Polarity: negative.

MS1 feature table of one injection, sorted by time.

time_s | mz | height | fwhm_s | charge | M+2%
6 | 137.009 | 4.8e1 | 43 | - | -
7 | 206.969 | 1.5e1 | 5 | - | -
7 | 134.984 | 8.1e0 | 8 | - | -
8 | 103.916 | 8.7e0 | 4 | - | -
10 | 103.922 | 9.1e0 | 5 | - | -
12 | 145.931 | 1.0e1 | 3 | - | -
14 | 183.012 | 1.3e1 | 9 | - | -
14 | 117.924 | 9.1e0 | 3 | - | -
17 | 174.875 | 7.1e0 | 5 | - | -
18 | 103.919 | 1.2e1 | 7 | - | -
19 | 134.984 | 1.2e1 | 4 | - | -
19 | 146.934 | 2.0e1 | 5 | - | -
22 | 178.981 | 9.1e0 | 5 | - | -
24 | 146.939 | 1.5e1 | 11 | - | -
25 | 103.921 | 1.1e1 | 9 | - | -
25 | 162.893 | 1.4e1 | 11 | - | -
25 | 217.859 | 1.0e1 | 5 | - | -
27 | 183.015 | 1.6e1 | 11 | - | -
27 | 262.859 | 1.0e1 | 4 | - | -
27 | 162.977 | 1.0e1 | 8 | - | -
27 | 145.932 | 8.1e0 | 6 | - | -
31 | 173.870 | 1.7e1 | 8 | - | -
31 | 217.859 | 1.4e1 | 3 | - | -
35 | 134.987 | 9.1e0 | 8 | - | -
35 | 307.855 | 8.1e0 | 4 | - | -
36 | 103.918 | 1.0e1 | 8 | - | -
36 | 218.869 | 9.1e0 | 6 | - | -
37 | 103.924 | 1.0e1 | 6 | - | -
37 | 100.933 | 7.6e0 | 6 | - | -
40 | 206.973 | 1.1e1 | 4 | - | -
40 | 102.949 | 3.0e1 | 7 | - | -
40 | 162.984 | 1.1e1 | 3 | - | -
41 | 102.945 | 2.3e1 | 4 | - | -
43 | 975.805 | 4.4e1 | 3 | - | -
43 | 541.882 | 2.3e1 | 3 | - | -
43 | 115.989 | 6.0e1 | 5 | - | -
43 | 426.913 | 5.9e1 | 3 | - | -
43 | 304.911 | 3.8e1 | 3 | - | -
43 | 418.891 | 3.3e1 | 3 | - | -
44 | 745.849 | 5.6e1 | 3 | - | -
44 | 844.855 | 5.1e1 | 3 | - | -
44 | 589.905 | 9.9e0 | 3 | - | -
45 | 130.980 | 6.4e1 | 5 | - | -
45 | 116.987 | 6.1e1 | 4 | - | -
45 | 228.969 | 4.0e1 | 3 | - | -
45 | 102.986 | 2.7e1 | 3 | - | -
50 | 464.705 | 6.9e1 | 2 | - | -
50 | 680.629 | 6.5e1 | 4 | - | -
51 | 622.680 | 6.8e1 | 2 | - | -
52 | 471.782 | 5.8e1 | 3 | - | -
52 | 175.046 | 6.4e1 | 2 | - | -
53 | 836.890 | 5.7e1 | 4 | - | -
53 | 939.741 | 2.8e1 | 3 | - | -
53 | 332.812 | 6.6e1 | 5 | - | -
53 | 107.993 | 4.6e1 | 4 | - | -
53 | 214.891 | 4.4e1 | 4 | - | -
53 | 836.652 | 4.3e1 | 4 | - | -
53 | 273.023 | 3.6e1 | 3 | - | -
54 | 370.825 | 6.8e1 | 4 | - | -
54 | 564.789 | 6.8e1 | 3 | - | -
55 | 158.926 | 2.2e1 | 3 | - | -
55 | 535.032 | 6.9e1 | 14 | - | -
56 | 166.975 | 6.7e1 | 5 | - | -
56 | 737.074 | 6.0e1 | 2 | - | -
56 | 113.029 | 6.1e1 | 3 | - | -
56 | 584.189 | 6.0e1 | 2 | - | -
56 | 476.000 | 5.9e1 | 2 | - | -
57 | 224.067 | 6.2e1 | 3 | - | -
57 | 290.985 | 5.0e1 | 2 | - | -
57 | 184.986 | 3.7e1 | 5 | - | -
57 | 885.013 | 7.2e1 | 3 | - | -
57 | 638.026 | 6.3e1 | 3 | - | -
57 | 945.110 | 5.3e1 | 4 | - | -
57 | 1077.101 | 5.3e1 | 2 | - | -
57 | 709.118 | 5.1e1 | 2 | - | -
58 | 318.741 | 5.0e1 | 3 | - | -
58 | 695.874 | 3.6e1 | 5 | - | -
59 | 920.037 | 3.3e1 | 4 | - | -
59 | 330.862 | 3.1e1 | 6 | - | -
59 | 548.006 | 2.7e1 | 6 | - | -
59 | 362.711 | 3.0e1 | 4 | - | -
59 | 829.800 | 2.9e1 | 3 | - | -
60 | 760.845 | 1.3e1 | 6 | - | -
60 | 160.005 | 1.3e1 | 5 | - | -
60 | 504.743 | 5.6e1 | 3 | - | -
60 | 350.812 | 2.5e1 | 4 | - | -
60 | 394.949 | 2.2e1 | 6 | - | -
60 | 1017.984 | 2.0e1 | 5 | - | -
61 | 675.905 | 4.6e1 | 4 | - | -
61 | 456.951 | 3.4e1 | 4 | - | -
61 | 288.066 | 3.4e1 | 7 | - | -
61 | 143.045 | 3.4e1 | 5 | - | -
61 | 137.006 | 3.0e1 | 3 | - | -
61 | 751.816 | 1.8e1 | 4 | - | -
61 | 368.813 | 6.9e1 | 5 | - | -
61 | 479.957 | 5.4e1 | 5 | - | -
62 | 323.026 | 4.5e1 | 8 | - | -
62 | 567.048 | 4.1e1 | 5 | - | -
62 | 383.767 | 3.6e1 | 7 | - | -
62 | 358.992 | 3.5e1 | 4 | - | -
62 | 713.856 | 3.4e1 | 4 | - | -
62 | 554.919 | 3.1e1 | 7 | - | -
62 | 346.826 | 2.9e1 | 8 | - | -
62 | 738.922 | 2.8e1 | 5 | - | -
62 | 380.035 | 2.2e1 | 5 | - | -
62 | 652.893 | 1.7e1 | 6 | - | -
62 | 365.767 | 1.3e1 | 5 | - | -
62 | 307.077 | 5.8e1 | 4 | - | -
62 | 247.843 | 3.9e1 | 7 | - | -
62 | 261.070 | 3.1e1 | 5 | - | -
62 | 142.996 | 2.5e1 | 3 | - | -
62 | 418.010 | 2.0e1 | 3 | - | -
62 | 503.152 | 1.2e1 | 5 | - | -
63 | 592.885 | 4.4e1 | 5 | - | -
63 | 116.928 | 2.5e1 | 11 | - | -
63 | 186.858 | 1.7e1 | 5 | - | -
63 | 209.061 | 3.7e1 | 5 | - | -
63 | 473.996 | 2.0e1 | 4 | - | -
63 | 709.095 | 1.7e1 | 5 | - | -
64 | 261.077 | 2.0e1 | 4 | - | -
64 | 602.994 | 5.9e1 | 4 | - | -
64 | 210.081 | 1.6e1 | 5 | - | -
64 | 549.903 | 1.5e1 | 5 | - | -
65 | 526.925 | 2.4e1 | 5 | - | -
65 | 564.881 | 1.6e1 | 5 | - | -
65 | 179.054 | 4.2e1 | 4 | - | -
65 | 611.138 | 4.1e1 | 3 | 1 | 25
65 | 286.805 | 2.5e1 | 8 | - | -
65 | 143.047 | 2.2e1 | 5 | - | -
65 | 839.041 | 1.8e1 | 4 | - | -
65 | 514.953 | 9.7e0 | 4 | - | -
66 | 793.022 | 6.5e1 | 7 | - | -
66 | 247.846 | 3.6e1 | 6 | - | -
66 | 248.852 | 2.0e1 | 6 | - | -
66 | 101.024 | 8.5e0 | 4 | - | -
66 | 568.058 | 8.1e0 | 7 | - | -
67 | 662.840 | 1.8e1 | 5 | - | -
67 | 134.019 | 1.4e1 | 7 | - | -
67 | 134.868 | 1.1e1 | 4 | - | -
68 | 792.042 | 5.1e1 | 6 | - | -
68 | 836.996 | 2.2e1 | 2 | - | -
68 | 338.060 | 1.5e1 | 3 | - | -
69 | 526.914 | 2.6e1 | 4 | - | -
69 | 620.020 | 2.4e1 | 3 | - | -
69 | 346.033 | 2.0e1 | 5 | - | -
69 | 333.058 | 1.3e1 | 5 | - | -
69 | 783.844 | 8.1e0 | 4 | - | -
70 | 145.064 | 1.1e1 | 5 | - | -
70 | 690.842 | 1.1e1 | 4 | - | -
71 | 358.987 | 5.7e1 | 8 | - | -
71 | 359.990 | 5.0e1 | 5 | - | -
71 | 112.988 | 1.3e1 | 6 | - | -
72 | 128.037 | 2.6e1 | 9 | - | -
72 | 209.066 | 1.0e1 | 3 | - | -
72 | 142.995 | 2.0e1 | 7 | - | -
73 | 557.949 | 1.9e1 | 4 | - | -
73 | 358.024 | 1.9e1 | 3 | - | -
74 | 601.136 | 5.9e1 | 4 | - | -
74 | 247.848 | 3.3e1 | 7 | - | -
74 | 152.901 | 2.7e1 | 5 | - | -
74 | 272.087 | 2.6e1 | 5 | - | -
74 | 539.129 | 1.3e1 | 4 | - | -
74 | 611.147 | 3.2e1 | 6 | - | -
75 | 152.896 | 2.5e1 | 6 | - | -
75 | 160.004 | 8.1e0 | 3 | - | -
75 | 566.069 | 2.0e1 | 5 | - | -
76 | 116.928 | 2.6e1 | 11 | - | -
76 | 741.175 | 1.1e1 | 5 | - | -
77 | 603.005 | 1.7e1 | 3 | - | -
77 | 358.991 | 3.1e1 | 3 | - | -
77 | 473.151 | 2.2e1 | 5 | - | -
78 | 378.045 | 3.4e1 | 5 | - | -
79 | 134.874 | 9.1e0 | 4 | - | -
79 | 378.034 | 1.8e1 | 5 | - | -
80 | 572.905 | 5.8e1 | 3 | - | -
80 | 781.227 | 5.3e1 | 3 | - | -
80 | 421.536 | 1.7e1 | 3 | - | -
80 | 145.019 | 8.8e0 | 3 | - | -
80 | 559.940 | 5.6e1 | 3 | - | -
80 | 781.215 | 5.6e1 | 3 | 1 | -
80 | 297.928 | 4.9e1 | 4 | - | -
80 | 913.270 | 2.0e1 | 4 | - | -
80 | 606.062 | 1.9e1 | 3 | - | -
80 | 693.870 | 1.5e1 | 4 | - | -
81 | 247.849 | 2.1e1 | 4 | - | -
81 | 347.052 | 1.4e1 | 4 | - | -
81 | 547.900 | 1.1e1 | 4 | - | -
81 | 143.000 | 1.0e1 | 4 | - | -
81 | 183.016 | 1.5e1 | 7 | - | -
81 | 103.919 | 7.1e0 | 5 | - | -
82 | 494.907 | 1.4e1 | 5 | - | -
82 | 167.022 | 2.7e1 | 5 | - | -
83 | 479.942 | 1.3e1 | 4 | - | -
83 | 620.019 | 3.1e1 | 11 | - | -
84 | 145.014 | 1.2e1 | 3 | - | -
84 | 707.045 | 9.2e0 | 4 | - | -
84 | 588.078 | 7.1e0 | 6 | - | -
84 | 399.941 | 8.1e0 | 3 | - | -
85 | 611.143 | 3.2e1 | 6 | - | -
85 | 345.031 | 2.7e1 | 4 | - | -
85 | 116.925 | 2.2e1 | 5 | - | -
85 | 787.043 | 2.1e1 | 2 | - | -
85 | 817.958 | 1.0e1 | 4 | - | -
86 | 620.005 | 3.2e1 | 5 | - | -
86 | 670.072 | 1.4e1 | 3 | - | -
86 | 592.888 | 1.2e1 | 4 | - | -
86 | 441.995 | 3.5e1 | 5 | - | -
86 | 255.080 | 3.0e1 | 6 | - | -
86 | 111.007 | 1.5e1 | 6 | - | -
86 | 166.098 | 1.0e1 | 3 | - | -
86 | 256.091 | 8.9e0 | 4 | - | -
86 | 958.183 | 7.1e0 | 5 | - | -
87 | 135.057 | 1.7e1 | 7 | - | -
87 | 115.003 | 1.0e1 | 7 | - | -
87 | 757.947 | 9.1e0 | 3 | - | -
87 | 338.065 | 5.9e1 | 8 | - | -
87 | 153.064 | 1.4e1 | 6 | - | -
87 | 116.020 | 1.3e1 | 2 | - | -
88 | 308.076 | 7.3e1 | 3 | - | -
88 | 404.043 | 6.7e1 | 5 | - | -
88 | 328.055 | 3.6e1 | 9 | - | -
88 | 330.039 | 3.5e1 | 7 | - | -
88 | 764.025 | 3.0e1 | 5 | - | -
88 | 354.059 | 2.9e1 | 8 | - | -
88 | 356.994 | 2.3e1 | 6 | - | -
88 | 635.137 | 1.8e1 | 4 | - | -
88 | 566.043 | 1.6e1 | 5 | - | -
88 | 840.938 | 1.2e1 | 5 | - | -
88 | 146.048 | 1.2e1 | 4 | - | -
88 | 804.980 | 1.2e1 | 4 | - | -
88 | 604.084 | 9.1e0 | 6 | - | -
88 | 637.110 | 6.8e1 | 5 | - | -
88 | 669.081 | 5.8e1 | 4 | - | -
88 | 801.990 | 3.6e1 | 8 | - | -
88 | 664.073 | 2.8e1 | 5 | - | -
88 | 499.138 | 1.0e1 | 6 | - | -
88 | 167.084 | 9.6e0 | 4 | - | -
89 | 637.121 | 6.4e1 | 5 | - | -
89 | 705.028 | 5.6e1 | 6 | - | -
89 | 242.083 | 1.7e1 | 3 | - | -
89 | 228.093 | 1.5e1 | 7 | - | -
89 | 160.007 | 6.3e1 | 6 | - | -
89 | 803.026 | 1.7e1 | 3 | - | -
89 | 914.292 | 8.1e0 | 6 | - | -
90 | 611.139 | 3.7e1 | 15 | - | -
90 | 354.065 | 3.4e1 | 4 | - | -
90 | 662.081 | 2.3e1 | 8 | - | -
90 | 723.004 | 1.1e1 | 3 | - | -
90 | 969.177 | 5.7e1 | 6 | 1 | -
90 | 341.106 | 2.9e1 | 5 | - | -
90 | 749.079 | 7.2e0 | 4 | - | -
91 | 847.139 | 2.3e1 | 5 | - | -
91 | 146.042 | 1.4e1 | 5 | - | -
91 | 323.020 | 8.1e0 | 5 | - | -
91 | 191.018 | 4.4e1 | 7 | - | -
92 | 638.019 | 3.0e1 | 6 | - | -
92 | 907.006 | 1.1e1 | 3 | - | -
93 | 761.029 | 1.4e1 | 7 | - | -
93 | 168.892 | 7.7e0 | 5 | - | -
93 | 713.927 | 7.1e0 | 4 | - | -
94 | 152.895 | 1.6e1 | 6 | - | -
94 | 620.016 | 2.6e1 | 8 | - | -
94 | 133.050 | 1.8e1 | 7 | - | -
95 | 103.915 | 1.2e1 | 5 | - | -
95 | 234.941 | 9.1e0 | 4 | - | -
96 | 111.007 | 3.6e1 | 10 | - | -
96 | 183.967 | 1.2e1 | 5 | - | -
96 | 152.903 | 1.9e1 | 5 | - | -
96 | 102.951 | 9.1e0 | 8 | - | -
97 | 565.042 | 3.8e1 | 6 | - | -
99 | 358.029 | 3.9e1 | 3 | - | -
100 | 115.005 | 1.9e1 | 6 | - | -
101 | 183.969 | 1.1e1 | 2 | - | -
101 | 221.905 | 9.1e0 | 5 | - | -
101 | 117.932 | 7.1e0 | 10 | - | -
102 | 565.052 | 3.8e1 | 5 | - | -
102 | 126.947 | 1.4e1 | 3 | - | -
102 | 196.955 | 8.1e0 | 5 | - | -
102 | 101.940 | 7.1e0 | 4 | - | -
102 | 358.023 | 3.5e1 | 3 | - | -
103 | 422.024 | 6.6e1 | 7 | 1 | -
104 | 620.011 | 2.5e1 | 4 | - | -
104 | 111.010 | 1.3e1 | 3 | - | -
106 | 913.269 | 4.4e1 | 4 | - | -
106 | 540.044 | 3.5e1 | 6 | - | -
107 | 565.046 | 2.9e1 | 10 | - | -
107 | 500.105 | 2.3e1 | 3 | - | -
107 | 341.109 | 2.1e1 | 6 | - | -
107 | 632.163 | 1.0e1 | 4 | - | -
108 | 188.051 | 1.9e1 | 5 | - | -
108 | 763.185 | 9.1e0 | 3 | - | -
109 | 116.927 | 3.2e1 | 14 | - | -
109 | 102.054 | 1.5e1 | 3 | - | -
109 | 102.950 | 1.1e1 | 8 | - | -
110 | 1045.315 | 3.2e1 | 5 | - | -
110 | 927.293 | 1.9e1 | 4 | 1 | -
110 | 152.897 | 1.3e1 | 6 | - | -
110 | 132.868 | 1.2e1 | 4 | - | -
110 | 312.109 | 6.5e1 | 2 | - | -
110 | 103.921 | 1.1e1 | 7 | - | -
111 | 620.020 | 2.6e1 | 8 | - | -
111 | 1207.362 | 2.6e1 | 5 | - | -
111 | 357.967 | 3.3e1 | 5 | - | -
111 | 120.994 | 1.9e1 | 4 | - | -
111 | 183.015 | 1.8e1 | 6 | - | -
112 | 117.018 | 1.4e1 | 5 | - | -
113 | 352.007 | 3.8e1 | 4 | - | -
113 | 359.983 | 1.8e1 | 9 | - | -
113 | 633.126 | 4.1e1 | 3 | - | -
113 | 711.084 | 2.6e1 | 3 | - | -
113 | 669.067 | 2.1e1 | 4 | - | -
113 | 1341.437 | 1.5e1 | 5 | - | -
114 | 318.079 | 5.4e1 | 4 | - | -
114 | 631.172 | 4.7e1 | 2 | - | -
114 | 137.008 | 4.6e1 | 31 | - | -
114 | 710.112 | 2.3e1 | 2 | - | -
114 | 254.072 | 9.1e0 | 5 | - | -
114 | 1339.397 | 7.1e1 | 4 | 1 | -
114 | 306.075 | 6.7e1 | 7 | - | -
114 | 272.093 | 2.8e1 | 4 | - | -
115 | 358.988 | 3.4e1 | 3 | - | -
115 | 1059.338 | 1.8e1 | 5 | - | -
115 | 593.105 | 1.8e1 | 4 | - | -
115 | 116.929 | 2.5e1 | 5 | - | -
116 | 326.112 | 4.5e1 | 3 | - | -
116 | 404.062 | 3.7e1 | 4 | - | -
116 | 147.026 | 1.4e1 | 5 | - | -
116 | 152.893 | 8.1e0 | 4 | - | -
117 | 911.255 | 5.4e1 | 3 | - | -
117 | 162.888 | 1.2e1 | 8 | - | -
117 | 740.256 | 8.1e0 | 5 | - | -
118 | 178.051 | 5.1e1 | 4 | - | -
118 | 764.204 | 3.7e1 | 4 | - | -
119 | 130.085 | 3.5e1 | 4 | - | -
119 | 183.013 | 1.8e1 | 9 | - | -
120 | 565.035 | 1.7e1 | 5 | - | -
120 | 777.236 | 1.6e1 | 4 | - | -
120 | 451.052 | 5.1e1 | 4 | - | -
121 | 452.056 | 7.0e1 | 4 | - | -
121 | 453.050 | 1.0e1 | 6 | - | -
121 | 134.868 | 8.1e0 | 5 | - | -
122 | 1385.423 | 9.1e0 | 6 | - | -
123 | 133.048 | 5.1e1 | 3 | - | -
123 | 661.177 | 2.0e1 | 4 | - | -
123 | 926.285 | 1.1e1 | 4 | - | -
123 | 582.142 | 7.1e0 | 3 | - | -
123 | 779.246 | 1.6e1 | 4 | - | -
123 | 172.058 | 1.1e1 | 4 | - | -
124 | 130.086 | 4.9e1 | 4 | - | -
124 | 686.191 | 3.8e1 | 5 | - | -
124 | 186.019 | 1.9e1 | 3 | - | -
124 | 1314.410 | 1.1e1 | 5 | - | -
125 | 1079.323 | 1.7e1 | 3 | 2 | -
126 | 646.178 | 4.3e1 | 3 | - | -
126 | 647.194 | 1.8e1 | 3 | - | -
127 | 1385.430 | 2.2e1 | 7 | - | -
127 | 1323.417 | 3.4e1 | 5 | - | -
127 | 376.032 | 2.2e1 | 3 | - | -
127 | 1385.891 | 1.5e1 | 4 | - | -
128 | 272.091 | 1.0e1 | 3 | - | -
128 | 103.921 | 1.0e1 | 9 | - | -
128 | 666.060 | 8.1e0 | 4 | - | -
129 | 229.026 | 8.1e0 | 3 | - | -
130 | 409.121 | 1.4e1 | 3 | - | -
130 | 162.893 | 8.1e0 | 7 | - | -
131 | 555.056 | 7.1e0 | 5 | - | -
131 | 161.043 | 2.8e1 | 17 | - | -
131 | 183.011 | 1.5e1 | 4 | - | -
132 | 303.068 | 7.3e1 | 4 | - | -
132 | 396.031 | 4.2e1 | 4 | - | -
132 | 521.170 | 4.2e1 | 3 | - | -
132 | 113.023 | 1.6e1 | 4 | - | -
132 | 101.025 | 8.1e0 | 4 | - | -
133 | 565.053 | 2.0e1 | 5 | - | -
133 | 135.047 | 1.2e1 | 3 | - | -
135 | 553.046 | 2.5e1 | 5 | - | -
135 | 183.015 | 1.3e1 | 3 | - | -
135 | 664.074 | 1.2e1 | 3 | - | -
135 | 510.051 | 1.1e1 | 5 | - | -
135 | 173.870 | 7.7e0 | 9 | - | -
136 | 643.118 | 5.6e1 | 4 | - | -
136 | 146.940 | 1.1e1 | 4 | - | -
137 | 1167.821 | 8.1e0 | 3 | - | -
137 | 309.109 | 3.7e1 | 4 | - | -
137 | 612.142 | 2.7e1 | 5 | - | -
137 | 102.950 | 1.6e1 | 3 | - | -
137 | 645.115 | 1.2e1 | 6 | - | -
138 | 152.899 | 1.3e1 | 6 | - | -
139 | 589.021 | 7.1e1 | 4 | - | -
139 | 476.137 | 4.2e1 | 4 | - | -
139 | 591.028 | 2.9e1 | 2 | - | -
139 | 198.125 | 8.1e0 | 5 | - | -
139 | 326.090 | 2.3e1 | 4 | - | -
139 | 161.045 | 2.3e1 | 6 | - | -
139 | 103.039 | 9.1e0 | 3 | - | -
140 | 147.063 | 6.4e1 | 4 | - | -
140 | 562.112 | 2.0e1 | 3 | - | -
140 | 463.043 | 1.7e1 | 4 | - | -
140 | 172.061 | 1.3e1 | 6 | - | -
140 | 510.084 | 1.0e1 | 3 | - | -
